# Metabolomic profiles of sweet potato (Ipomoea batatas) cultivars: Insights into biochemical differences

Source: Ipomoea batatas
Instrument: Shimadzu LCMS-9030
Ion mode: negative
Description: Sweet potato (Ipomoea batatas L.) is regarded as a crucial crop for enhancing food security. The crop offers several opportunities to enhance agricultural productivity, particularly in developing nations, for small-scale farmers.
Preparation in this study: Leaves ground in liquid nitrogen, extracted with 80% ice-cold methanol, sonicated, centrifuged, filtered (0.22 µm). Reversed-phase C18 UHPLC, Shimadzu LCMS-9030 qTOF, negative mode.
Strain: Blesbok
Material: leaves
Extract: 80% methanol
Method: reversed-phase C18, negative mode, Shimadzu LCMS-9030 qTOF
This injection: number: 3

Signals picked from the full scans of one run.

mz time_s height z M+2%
556.1571 453 1.8e3 3 -
636.2560 453 1.6e3 - -
446.1412 453 1.3e3 - -
555.6539 453 1.1e3 - -
446.2014 454 1.3e3 - -
445.6734 454 1.2e3 - -
481.4686 454 9.7e2 - -
482.7231 454 9.2e2 - -
445.8920 454 1.4e3 - -
555.8028 454 1.2e3 - -
555.9035 454 1.1e3 - -
556.1114 454 1.6e3 - -
446.4226 454 1.2e3 - -
446.1134 454 1.0e3 - -
481.5006 454 9.4e2 2 -
691.2609 454 1.1e3 - -
446.3297 455 1.2e3 - -
482.2127 455 9.9e2 - -
556.1470 455 2.0e3 - -
445.8066 455 1.7e3 - -
811.4988 455 1.2e3 - -
649.1992 455 9.1e2 - -
809.5001 455 2.8e3 - -
327.1831 455 1.6e3 - -
445.7688 455 1.3e3 - -
556.5313 455 1.0e3 - -
481.4925 455 2.9e3 - -
481.7671 455 1.4e3 - -
445.8516 455 1.3e3 - -
445.6812 455 1.8e3 - -
481.6453 455 1.3e3 - -
446.1370 455 1.1e3 - -
446.7454 455 1.1e3 - -
481.9472 456 1.7e3 - -
445.7968 456 1.3e3 - -
459.2515 456 1.2e3 - -
481.8647 456 1.7e3 - -
400.1308 456 1.7e3 - -
481.7814 456 1.2e3 - -
481.6258 456 1.2e3 - -
445.6261 456 1.1e3 - -
466.1677 456 1.0e3 - -
556.8388 456 1.0e3 - -
607.2583 456 9.6e2 - -
446.0626 456 9.3e2 - -
427.1645 456 2.6e3 - -
445.5982 456 1.3e3 - -
481.5426 456 1.3e3 - -
132.9231 456 1.2e3 - -
661.3998 456 1.1e3 - -
555.6052 456 1.1e3 - -
555.1261 456 1.9e3 - -
555.5285 456 1.2e3 - -
483.3633 456 1.2e3 - -
556.0003 456 1.1e3 - -
279.2332 457 2.2e3 1 -
481.6655 457 1.2e3 - -
445.4833 457 1.2e3 - -
482.7038 457 1.1e3 - -
408.1617 457 1.9e3 - -
556.4459 457 1.8e3 - -
482.5944 457 1.3e3 - -
482.7766 457 1.3e3 - -
429.1608 457 1.2e3 1 -
556.4045 457 2.2e3 - -
410.2402 457 1.1e3 - -
617.2334 457 2.4e3 - -
134.8943 457 2.2e3 - -
481.5122 457 1.6e3 - -
481.8125 457 1.3e3 - -
559.2980 457 1.3e3 - -
481.8988 457 2.5e3 - -
964.5279 457 2.0e3 - -
555.2112 457 1.8e3 - -
482.0879 457 1.6e3 - -
445.4693 457 1.5e3 - -
482.1687 457 1.1e3 - -
494.1083 457 9.1e2 - -
481.1842 458 1.6e3 2 -
481.1520 458 1.5e3 - -
651.2474 458 1.1e3 - -
556.2298 458 9.6e2 - -
482.0088 458 2.4e3 2 -
555.4014 458 1.3e3 - -
685.2214 458 1.1e3 - -
482.0387 458 3.0e3 - -
481.9662 458 1.6e3 - -
481.8046 458 1.3e3 - -
717.3787 458 1.2e3 - -
986.5095 458 1.1e3 - -
482.9213 458 1.1e3 - -
481.8420 459 2.3e3 - -
482.6750 459 1.2e3 - -
555.1832 459 2.3e3 - -
482.0625 459 1.7e3 2 -
446.3897 459 1.3e3 - -
481.1919 459 1.2e3 - -
445.5230 459 1.1e3 - -
555.1644 459 3.4e3 - -
481.5460 459 1.9e3 - -
556.1527 459 1.8e3 - -
482.7231 459 1.8e3 - -
481.1636 459 1.2e3 - -
985.5067 459 1.9e3 - -
484.4187 459 1.5e3 - -
445.3363 459 1.2e3 - -
482.8877 459 1.2e3 - -
555.4173 460 2.0e3 - -
483.1961 460 1.2e3 - -
445.4520 460 1.2e3 - -
482.0939 460 1.0e3 - -
555.1724 460 3.6e3 - -
484.7713 460 1.3e3 - -
951.4994 460 1.2e3 - -
481.7916 460 1.2e3 - -
484.1490 460 9.0e2 - -
445.3634 460 3.3e3 - -
481.6709 460 1.6e3 - -
556.4138 460 1.4e3 - -
483.8440 460 1.4e3 - -
483.2191 460 1.3e3 - -
483.5456 460 1.3e3 3 -
481.6228 460 1.2e3 - -
555.4011 460 1.2e3 - -
483.9848 460 1.2e3 - -
484.6934 460 9.8e2 - -
483.0131 461 9.1e2 - -
484.3680 461 9.0e2 2 -
482.1380 461 1.4e3 - -
445.4601 461 1.1e3 - -
484.6645 461 9.9e2 - -
277.1567 461 1.7e3 - -
483.6794 461 1.5e3 - -
481.5750 461 1.1e3 - -
966.5429 461 2.5e3 - -
482.4118 461 2.1e3 - -
481.7716 461 1.9e3 - -
486.2822 461 1.9e3 - -
483.4930 461 1.5e3 - -
483.7276 461 1.4e3 - -
482.6457 461 1.2e3 - -
255.1757 461 2.4e3 - -
987.5219 461 2.3e3 1 -
481.1664 461 1.7e3 - -
989.5360 461 1.4e3 1 -
555.1366 461 1.3e3 - -
484.8206 461 1.2e3 - -
484.2124 462 1.6e3 - -
483.6247 462 1.2e3 3 -
484.7448 462 1.2e3 - -
483.6006 462 1.1e3 - -
967.5546 462 3.3e3 - -
483.5726 462 1.3e3 3 -
484.5840 462 1.0e3 - -
483.8081 462 1.6e3 - -
482.0222 462 1.6e3 - -
484.1494 462 1.4e3 - -
483.8577 462 1.3e3 - -
481.4700 462 1.2e3 - -
584.3047 462 3.4e3 - -
481.6147 462 2.0e3 - -
483.7532 462 1.4e3 - -
582.4137 462 1.1e3 2 -
583.4770 462 1.1e3 - -
484.1822 462 1.0e3 - -
581.9404 463 1.2e3 - -
481.7077 463 1.1e3 - -
483.9312 463 1.1e3 - -
481.1974 463 1.1e3 - -
483.5138 463 1.8e3 - -
481.5293 463 1.7e3 - -
968.5587 463 1.5e3 - -
484.8731 463 1.2e3 - -
582.4330 463 1.4e3 - -
481.6424 463 1.3e3 - -
585.3049 463 9.4e2 - -
483.9670 463 1.4e3 - -
555.1880 463 1.2e3 - -
552.2647 463 2.2e3 - -
483.4910 463 1.4e3 - -
484.2175 463 1.3e3 2 -
484.0422 463 1.1e3 - -
637.2073 463 9.8e2 - -
581.9820 463 9.3e2 - -
581.5508 464 1.5e3 - -
481.9023 464 1.2e3 - -
445.3431 464 1.1e3 - -
484.7974 464 9.8e2 - -
559.3133 464 9.5e2 - -
484.1063 464 1.3e3 - -
482.8275 464 2.0e3 - -
482.3833 464 1.4e3 - -
619.2480 464 1.4e3 - -
483.8812 464 1.0e3 - -
484.3906 464 1.6e3 - -
581.5615 464 9.8e2 - -
483.7820 465 1.6e3 - -
457.3728 465 1.1e3 - -
555.1503 465 1.0e3 - -
581.9703 465 9.3e2 - -
